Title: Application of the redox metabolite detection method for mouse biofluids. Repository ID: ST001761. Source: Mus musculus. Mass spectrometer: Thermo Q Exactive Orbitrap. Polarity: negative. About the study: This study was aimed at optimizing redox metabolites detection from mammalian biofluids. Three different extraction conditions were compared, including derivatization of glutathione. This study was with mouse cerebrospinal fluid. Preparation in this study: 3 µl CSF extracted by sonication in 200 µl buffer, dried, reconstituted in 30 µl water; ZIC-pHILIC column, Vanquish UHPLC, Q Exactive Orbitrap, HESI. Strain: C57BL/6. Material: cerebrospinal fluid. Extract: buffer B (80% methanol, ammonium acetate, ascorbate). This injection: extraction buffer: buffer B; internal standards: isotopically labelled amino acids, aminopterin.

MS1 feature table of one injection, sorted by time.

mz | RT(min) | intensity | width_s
257.982 | 0.11 | 6.2e4 | 4
306.986 | 0.11 | 3.7e4 | 5
93.019 | 0.16 | 3.3e4 | 8
409.167 | 0.16 | 2.0e4 | 5
201.114 | 0.18 | 2.5e4 | 32
222.915 | 0.18 | 2.5e4 | 5
121.041 | 0.18 | 2.1e4 | 62
173.119 | 0.21 | 1.9e4 | 11
194.989 | 0.23 | 2.2e4 | 5
402.889 | 0.23 | 2.0e4 | 3
139.077 | 0.31 | 2.3e4 | 18
299.914 | 0.31 | 1.9e4 | 5
257.982 | 0.33 | 5.6e4 | 3
306.986 | 0.33 | 2.9e4 | 3
144.031 | 0.33 | 2.0e4 | 14
282.911 | 0.36 | 2.8e4 | 12
381.232 | 0.36 | 2.3e4 | 6
139.015 | 0.36 | 1.9e4 | 11
166.067 | 0.38 | 1.9e4 | 9
297.280 | 0.38 | 1.9e4 | 6
96.978 | 0.41 | 8.3e4 | 8
138.056 | 0.41 | 2.6e4 | 101
163.077 | 0.43 | 2.1e4 | 51
257.982 | 0.46 | 6.1e4 | 3
292.192 | 0.46 | 2.1e4 | 6
222.915 | 0.46 | 2.0e4 | 5
130.993 | 0.46 | 1.9e4 | 6
166.015 | 0.48 | 2.4e4 | 95
143.035 | 0.48 | 1.9e4 | 17
299.914 | 0.48 | 1.8e4 | 3
232.925 | 0.51 | 3.4e4 | 18
96.009 | 0.51 | 2.4e4 | 15
295.265 | 0.51 | 2.0e4 | 6
221.155 | 0.53 | 2.1e4 | 6
212.075 | 0.53 | 1.9e4 | 15
297.918 | 0.56 | 2.2e4 | 8
395.390 | 0.56 | 2.1e4 | 6
294.135 | 0.58 | 2.6e4 | 8
130.051 | 0.58 | 2.0e4 | 11
170.083 | 0.58 | 1.9e4 | 23
144.976 | 0.61 | 2.6e4 | 21
97.030 | 0.61 | 2.1e4 | 17
214.000 | 0.63 | 2.0e4 | 8
257.982 | 0.68 | 7.1e4 | 3
223.134 | 0.68 | 2.4e4 | 5
123.009 | 0.68 | 2.2e4 | 18
275.013 | 0.68 | 2.1e4 | 6
152.989 | 0.68 | 2.0e4 | 20
151.052 | 0.68 | 1.9e4 | 27
145.087 | 0.71 | 2.1e4 | 17
221.119 | 0.71 | 2.0e4 | 8
395.970 | 0.73 | 2.4e4 | 9
191.108 | 0.73 | 2.2e4 | 95
130.096 | 0.76 | 1.9e4 | 6
222.916 | 0.78 | 2.5e4 | 6
105.056 | 0.78 | 2.1e4 | 59
112.041 | 0.78 | 1.9e4 | 12
134.048 | 0.81 | 3.8e4 | 15
268.237 | 0.81 | 2.2e4 | 5
130.993 | 0.81 | 2.0e4 | 24
199.134 | 0.83 | 3.1e4 | 33
125.900 | 0.83 | 2.2e4 | 30
130.051 | 0.83 | 1.9e4 | 21
127.040 | 0.86 | 2.7e4 | 38
233.192 | 0.86 | 2.1e4 | 12
221.183 | 0.86 | 2.1e4 | 6
173.958 | 0.86 | 2.0e4 | 9
165.997 | 0.88 | 2.1e4 | 45
96.978 | 0.91 | 9.6e4 | 41
93.019 | 0.91 | 3.0e4 | 15
159.103 | 0.91 | 2.3e4 | 50
184.962 | 0.91 | 2.0e4 | 27
310.878 | 0.93 | 2.8e4 | 15
400.869 | 0.93 | 2.5e4 | 3
133.066 | 0.93 | 2.5e4 | 44
144.976 | 0.93 | 2.0e4 | 20
80.012 | 0.93 | 1.9e4 | 33
125.025 | 0.96 | 2.8e4 | 39
113.097 | 0.96 | 1.9e4 | 17
112.988 | 0.98 | 2.0e4 | 48
114.936 | 1.01 | 6.6e4 | 44
134.047 | 1.01 | 3.9e4 | 18
257.982 | 1.01 | 2.9e4 | 3
157.051 | 1.01 | 2.6e4 | 21
170.010 | 1.01 | 2.0e4 | 30
299.045 | 1.01 | 2.0e4 | 27
169.087 | 1.04 | 4.3e4 | 18
244.986 | 1.04 | 3.5e4 | 13
236.979 | 1.04 | 1.9e4 | 5
168.013 | 1.04 | 1.9e4 | 42
86.000 | 1.06 | 2.1e4 | 6
259.955 | 1.06 | 1.9e4 | 8
141.056 | 1.09 | 2.0e4 | 15
321.895 | 1.11 | 2.0e4 | 8
112.041 | 1.11 | 2.1e4 | 47
86.025 | 1.11 | 2.0e4 | 15
107.934 | 1.11 | 1.9e4 | 26
143.035 | 1.14 | 2.1e4 | 35
166.958 | 1.14 | 1.9e4 | 12
163.077 | 1.14 | 1.8e4 | 26
93.019 | 1.16 | 3.2e4 | 15
294.135 | 1.16 | 2.6e4 | 17
362.994 | 1.16 | 2.4e4 | 8
275.013 | 1.16 | 2.4e4 | 6
145.087 | 1.16 | 2.2e4 | 8
197.958 | 1.19 | 2.0e4 | 30
257.982 | 1.21 | 3.2e4 | 6
254.016 | 1.24 | 1.9e4 | 21
93.019 | 1.29 | 3.0e4 | 17
96.978 | 1.34 | 1.1e5 | 30
426.861 | 1.34 | 2.6e4 | 27
293.144 | 1.34 | 2.0e4 | 6
94.984 | 1.36 | 2.0e4 | 8
197.958 | 1.39 | 2.2e4 | 35
170.010 | 1.39 | 2.1e4 | 11
299.914 | 1.39 | 2.1e4 | 7
173.119 | 1.39 | 2.0e4 | 20
140.978 | 1.41 | 9.7e4 | 175
169.088 | 1.41 | 3.8e4 | 41
221.183 | 1.41 | 2.3e4 | 9
277.218 | 1.41 | 2.0e4 | 5
80.965 | 1.49 | 1.5e5 | 158
94.993 | 1.49 | 3.9e4 | 121
153.992 | 1.49 | 2.4e4 | 8
105.961 | 1.49 | 2.1e4 | 18
80.012 | 1.49 | 2.0e4 | 23
125.036 | 1.49 | 2.0e4 | 11
151.052 | 1.49 | 2.0e4 | 24
93.019 | 1.51 | 3.1e4 | 8
132.868 | 1.51 | 2.5e4 | 97
144.976 | 1.51 | 2.2e4 | 47
395.390 | 1.51 | 2.0e4 | 11
123.020 | 1.51 | 2.0e4 | 17
294.904 | 1.54 | 4.8e4 | 47
257.982 | 1.54 | 3.1e4 | 3
170.083 | 1.54 | 2.6e4 | 54
134.865 | 1.54 | 2.3e4 | 9
108.046 | 1.54 | 2.0e4 | 14
232.925 | 1.56 | 4.6e4 | 15
238.128 | 1.56 | 2.6e4 | 13
151.077 | 1.56 | 2.3e4 | 80
93.035 | 1.59 | 1.5e5 | 26
180.034 | 1.59 | 2.6e4 | 89
297.918 | 1.59 | 1.9e4 | 15
110.025 | 1.61 | 1.5e5 | 303
96.009 | 1.61 | 2.7e4 | 11
136.033 | 1.61 | 1.9e4 | 8
134.048 | 1.64 | 4.0e4 | 45
257.982 | 1.66 | 1.4e5 | 5
306.986 | 1.66 | 4.6e4 | 5
93.019 | 1.66 | 2.8e4 | 9
280.208 | 1.66 | 2.0e4 | 5
312.915 | 1.69 | 3.1e4 | 8
219.940 | 1.69 | 2.1e4 | 39
184.962 | 1.71 | 2.2e4 | 29
321.897 | 1.71 | 1.9e4 | 4
93.019 | 1.74 | 3.1e4 | 6
212.076 | 1.76 | 2.2e4 | 20
265.164 | 1.76 | 1.9e4 | 6
152.989 | 1.79 | 7.8e4 | 6
201.114 | 1.79 | 2.1e4 | 15
435.959 | 1.81 | 3.5e4 | 7
125.900 | 1.81 | 2.1e4 | 15
239.060 | 1.84 | 1.3e5 | 35
313.080 | 1.84 | 5.2e4 | 15
267.144 | 1.84 | 2.8e4 | 14
307.160 | 1.84 | 2.1e4 | 8
96.978 | 1.86 | 1.0e5 | 17
157.051 | 1.86 | 1.9e4 | 12
280.954 | 1.89 | 3.8e4 | 8
187.062 | 1.89 | 2.4e4 | 78
121.041 | 1.89 | 2.0e4 | 32
350.872 | 1.89 | 1.9e4 | 5
279.128 | 1.92 | 2.5e4 | 9
197.098 | 1.92 | 2.1e4 | 11
312.037 | 1.92 | 2.0e4 | 11
437.242 | 1.93 | 6.8e4 | 11
298.980 | 1.93 | 2.3e4 | 6
251.097 | 1.94 | 5.7e4 | 8
257.982 | 1.94 | 5.3e4 | 3
236.097 | 1.94 | 3.8e4 | 12
341.126 | 1.94 | 2.0e4 | 7
326.053 | 1.97 | 2.8e4 | 8
93.019 | 1.99 | 4.0e4 | 17
234.159 | 1.99 | 3.1e4 | 9
163.062 | 2.02 | 1.6e5 | 17
257.031 | 2.02 | 9.5e4 | 9
169.088 | 2.02 | 3.3e4 | 6
269.140 | 2.02 | 3.2e4 | 8
240.060 | 2.02 | 2.4e4 | 18
168.013 | 2.02 | 1.9e4 | 12
465.305 | 2.04 | 2.1e4 | 17
116.036 | 2.04 | 2.0e4 | 20
85.005 | 2.04 | 1.9e4 | 12
86.000 | 2.07 | 7.1e4 | 140
273.026 | 2.07 | 6.3e4 | 8
254.031 | 2.07 | 4.6e4 | 9
199.025 | 2.07 | 4.4e4 | 9
253.145 | 2.07 | 2.8e4 | 8
242.031 | 2.07 | 2.8e4 | 10
236.106 | 2.07 | 2.5e4 | 6
333.047 | 2.07 | 2.4e4 | 6
295.207 | 2.07 | 2.2e4 | 9
94.978 | 2.07 | 2.1e4 | 9
331.032 | 2.09 | 9.0e4 | 10
306.986 | 2.09 | 1.0e5 | 3
317.052 | 2.09 | 2.6e4 | 9
152.989 | 2.09 | 2.3e4 | 6
230.997 | 2.11 | 4.1e4 | 9
313.057 | 2.12 | 1.2e5 | 10
211.134 | 2.12 | 2.8e4 | 66
130.993 | 2.12 | 2.2e4 | 26
166.041 | 2.14 | 8.5e4 | 14
149.010 | 2.14 | 7.9e4 | 14
134.048 | 2.14 | 4.5e4 | 41
316.040 | 2.14 | 3.9e4 | 13
268.237 | 2.14 | 2.6e4 | 9
77.970 | 2.14 | 2.2e4 | 21
197.155 | 2.14 | 2.2e4 | 32
255.052 | 2.14 | 2.1e4 | 5
167.108 | 2.14 | 2.0e4 | 8
293.143 | 2.14 | 1.9e4 | 10
170.083 | 2.14 | 1.9e4 | 27
141.056 | 2.17 | 2.1e4 | 6
146.966 | 2.19 | 4.9e4 | 77
226.181 | 2.19 | 3.8e4 | 18
200.057 | 2.19 | 3.0e4 | 10
173.119 | 2.19 | 2.6e4 | 21
345.047 | 2.19 | 2.3e4 | 9
225.150 | 2.19 | 2.3e4 | 6
112.999 | 2.19 | 2.1e4 | 77
213.150 | 2.19 | 1.9e4 | 24
270.062 | 2.21 | 1.1e5 | 9
286.029 | 2.21 | 2.3e4 | 9
96.978 | 2.22 | 1.1e5 | 29
285.271 | 2.22 | 1.9e4 | 5
238.036 | 2.24 | 6.3e4 | 9
227.020 | 2.24 | 3.5e4 | 10
224.083 | 2.24 | 2.9e4 | 5
346.079 | 2.24 | 1.9e4 | 9
299.077 | 2.27 | 6.6e4 | 9
89.043 | 2.27 | 4.9e4 | 11
144.976 | 2.27 | 2.4e4 | 35
284.041 | 2.27 | 2.1e4 | 15
112.040 | 2.27 | 2.0e4 | 18
139.077 | 2.27 | 1.9e4 | 12
171.030 | 2.29 | 3.7e4 | 8
283.046 | 2.29 | 3.3e4 | 8
105.960 | 2.29 | 2.1e4 | 13
197.082 | 2.29 | 1.9e4 | 10
158.046 | 2.32 | 7.8e4 | 8
72.993 | 2.32 | 3.2e4 | 15
133.014 | 2.32 | 2.3e4 | 17
346.042 | 2.32 | 2.1e4 | 9
145.087 | 2.32 | 2.0e4 | 12
227.129 | 2.32 | 1.9e4 | 12
404.084 | 2.34 | 2.7e4 | 9
262.057 | 2.34 | 9.6e4 | 8
151.999 | 2.34 | 8.0e4 | 8
229.035 | 2.34 | 6.1e4 | 10
271.046 | 2.34 | 4.4e4 | 9
289.057 | 2.34 | 4.3e4 | 9
144.030 | 2.34 | 2.5e4 | 21
166.023 | 2.34 | 2.4e4 | 14
225.008 | 2.34 | 2.2e4 | 8
184.025 | 2.37 | 9.9e4 | 14
287.041 | 2.37 | 6.5e4 | 9
244.046 | 2.37 | 3.7e4 | 7
185.028 | 2.37 | 3.4e4 | 8
93.019 | 2.37 | 3.3e4 | 6
173.009 | 2.37 | 2.3e4 | 20
105.056 | 2.37 | 2.0e4 | 38
184.961 | 2.37 | 1.9e4 | 8
241.085 | 2.39 | 3.2e4 | 5
156.030 | 2.39 | 1.5e5 | 9
207.012 | 2.39 | 1.0e5 | 9
168.030 | 2.39 | 7.3e4 | 12
188.057 | 2.39 | 4.3e4 | 8
398.073 | 2.39 | 3.6e4 | 6
202.036 | 2.39 | 3.5e4 | 11
166.015 | 2.39 | 3.3e4 | 32
283.256 | 2.39 | 3.1e4 | 15
127.040 | 2.39 | 2.7e4 | 56
125.097 | 2.39 | 2.4e4 | 29
153.992 | 2.39 | 2.0e4 | 32
138.942 | 2.39 | 1.9e4 | 8
365.073 | 2.41 | 2.2e4 | 9
298.057 | 2.42 | 5.0e4 | 5
199.025 | 2.42 | 4.8e4 | 11
239.119 | 2.42 | 3.6e4 | 3
407.084 | 2.42 | 3.1e4 | 6
210.041 | 2.42 | 3.0e4 | 24
113.012 | 2.42 | 2.8e4 | 8
344.063 | 2.42 | 2.5e4 | 14
315.181 | 2.42 | 2.1e4 | 3
213.016 | 2.42 | 2.0e4 | 75
221.118 | 2.42 | 1.9e4 | 6
333.047 | 2.44 | 1.0e5 | 9
286.057 | 2.44 | 3.7e4 | 11
360.058 | 2.44 | 2.7e4 | 8
444.071 | 2.44 | 2.3e4 | 5
93.035 | 2.44 | 1.6e5 | 72
258.062 | 2.44 | 1.6e5 | 5
112.986 | 2.44 | 1.5e5 | 14
186.041 | 2.44 | 1.4e5 | 8
226.036 | 2.44 | 1.3e5 | 5
309.102 | 2.44 | 1.1e5 | 3
196.025 | 2.44 | 8.8e4 | 9
234.062 | 2.44 | 6.0e4 | 2
121.041 | 2.44 | 5.2e4 | 15
124.988 | 2.44 | 4.5e4 | 9
152.035 | 2.44 | 4.5e4 | 27
169.087 | 2.44 | 4.2e4 | 29
169.014 | 2.44 | 3.8e4 | 26
183.103 | 2.44 | 3.7e4 | 24
274.029 | 2.44 | 3.5e4 | 11
190.145 | 2.44 | 3.1e4 | 6
238.128 | 2.44 | 3.0e4 | 14
198.041 | 2.44 | 2.8e4 | 33
191.108 | 2.44 | 2.7e4 | 39
272.078 | 2.44 | 2.5e4 | 7
149.061 | 2.44 | 2.4e4 | 20
254.067 | 2.44 | 2.3e4 | 15
242.067 | 2.44 | 2.2e4 | 9
213.964 | 2.44 | 2.2e4 | 8
123.045 | 2.44 | 2.1e4 | 20
300.073 | 2.44 | 2.0e4 | 8
378.045 | 2.44 | 2.0e4 | 5
293.052 | 2.46 | 1.4e5 | 9
344.121 | 2.46 | 3.0e4 | 3
145.014 | 2.47 | 1.0e5 | 23
193.026 | 2.47 | 8.0e4 | 9
183.041 | 2.47 | 3.7e4 | 8
156.943 | 2.47 | 3.6e4 | 30
281.078 | 2.47 | 3.5e4 | 5
93.019 | 2.47 | 2.6e4 | 14
151.077 | 2.47 | 2.6e4 | 33
103.040 | 2.47 | 2.5e4 | 14
199.007 | 2.47 | 2.4e4 | 11
132.868 | 2.47 | 2.2e4 | 35
288.073 | 2.47 | 2.1e4 | 9
227.129 | 2.47 | 2.0e4 | 3
130.051 | 2.47 | 1.9e4 | 9
183.139 | 2.47 | 1.9e4 | 12
257.030 | 2.49 | 6.4e4 | 11
314.052 | 2.49 | 3.8e4 | 9
273.062 | 2.49 | 6.9e4 | 14
192.972 | 2.49 | 4.3e4 | 12
300.036 | 2.49 | 3.3e4 | 11
236.923 | 2.49 | 3.1e4 | 11
301.020 | 2.49 | 2.2e4 | 8
350.871 | 2.49 | 2.0e4 | 4
327.190 | 2.49 | 1.9e4 | 5
190.975 | 2.52 | 1.5e5 | 11
282.911 | 2.52 | 5.4e4 | 9
180.034 | 2.52 | 3.0e4 | 35
172.991 | 2.52 | 2.8e4 | 6
304.067 | 2.52 | 2.4e4 | 6
400.868 | 2.52 | 2.0e4 | 6
294.904 | 2.54 | 4.9e4 | 14
334.896 | 2.54 | 3.2e4 | 14
234.925 | 2.54 | 2.9e4 | 9
194.940 | 2.54 | 2.5e4 | 6
222.915 | 2.54 | 2.5e4 | 21
126.020 | 2.54 | 2.4e4 | 45
157.051 | 2.54 | 2.3e4 | 48
138.942 | 2.54 | 1.9e4 | 9
182.046 | 2.57 | 1.0e5 | 15
212.057 | 2.57 | 4.5e4 | 23
221.182 | 2.57 | 3.2e4 | 6
140.035 | 2.57 | 2.9e4 | 21
125.061 | 2.57 | 2.7e4 | 59
145.087 | 2.57 | 2.1e4 | 12
238.064 | 2.57 | 2.1e4 | 9
306.985 | 2.59 | 1.6e5 | 3
298.943 | 2.59 | 1.3e5 | 3
171.012 | 2.59 | 1.1e5 | 12
93.019 | 2.59 | 3.5e4 | 12
327.036 | 2.59 | 3.0e4 | 11
153.092 | 2.59 | 2.9e4 | 71
130.999 | 2.59 | 2.5e4 | 14
105.056 | 2.59 | 2.2e4 | 24
112.999 | 2.59 | 1.9e4 | 17
236.048 | 2.61 | 4.8e4 | 13
213.004 | 2.62 | 5.1e4 | 14
187.013 | 2.62 | 3.7e4 | 12
269.030 | 2.62 | 2.0e4 | 3
125.024 | 2.64 | 2.4e4 | 26
149.061 | 2.64 | 2.0e4 | 14
139.051 | 2.67 | 1.2e5 | 14
161.046 | 2.67 | 7.0e4 | 18
153.031 | 2.67 | 6.9e4 | 15
102.028 | 2.67 | 4.9e4 | 18
345.047 | 2.67 | 4.9e4 | 10
159.030 | 2.67 | 4.2e4 | 35
136.017 | 2.67 | 3.2e4 | 12
136.974 | 2.67 | 2.6e4 | 17
201.077 | 2.67 | 2.4e4 | 9
149.001 | 2.69 | 1.4e5 | 12
152.983 | 2.69 | 1.4e5 | 14
